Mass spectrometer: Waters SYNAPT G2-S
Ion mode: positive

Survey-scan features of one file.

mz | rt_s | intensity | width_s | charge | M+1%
237.936 | 18 | 8.5e2 | 24 | - | -
144.992 | 34 | 2.7e3 | 17 | - | -
110.071 | 38 | 3.0e3 | 41 | - | -
254.970 | 46 | 1.3e3 | 17 | - | -
219.035 | 46 | 1.1e3 | 20 | - | -
127.051 | 46 | 1.0e3 | 24 | - | -
259.092 | 46 | 8.1e2 | 17 | - | -
466.978 | 51 | 3.3e3 | 17 | - | -
314.085 | 51 | 3.0e3 | 20 | - | -
205.068 | 51 | 1.4e3 | 40 | - | -
129.066 | 51 | 1.3e3 | 17 | - | -
404.998 | 55 | 3.3e3 | 20 | - | -
110.035 | 55 | 2.4e3 | 20 | - | -
346.125 | 55 | 2.1e3 | 17 | - | -
226.069 | 55 | 2.0e3 | 17 | - | -
389.019 | 55 | 1.7e3 | 17 | - | -
311.073 | 59 | 3.1e3 | 17 | - | -
222.074 | 59 | 2.7e3 | 12 | - | -
240.085 | 59 | 2.4e3 | 15 | - | -
129.103 | 59 | 2.4e3 | 17 | - | -
127.039 | 59 | 2.4e3 | 25 | - | -
261.083 | 59 | 2.1e3 | 20 | - | -
172.097 | 59 | 1.8e3 | 20 | - | -
379.085 | 59 | 1.4e3 | 24 | - | -
313.082 | 59 | 1.3e3 | 20 | - | -
291.093 | 59 | 1.1e3 | 17 | - | -
185.103 | 59 | 9.3e2 | 20 | - | -
124.991 | 59 | 9.1e2 | 33 | - | -
208.062 | 59 | 8.7e2 | 33 | - | -
200.128 | 59 | 7.8e2 | 45 | - | -
383.094 | 63 | 3.2e3 | 25 | - | -
311.124 | 63 | 2.8e3 | 20 | - | -
224.067 | 63 | 1.9e3 | 17 | - | -
227.139 | 63 | 1.7e3 | 28 | - | -
197.006 | 63 | 1.4e3 | 25 | - | -
218.988 | 63 | 1.2e3 | 40 | - | -
264.975 | 63 | 1.1e3 | 20 | - | -
195.112 | 63 | 9.4e2 | 15 | - | -
288.087 | 63 | 8.4e2 | 20 | - | -
182.997 | 63 | 5.9e2 | 35 | - | -
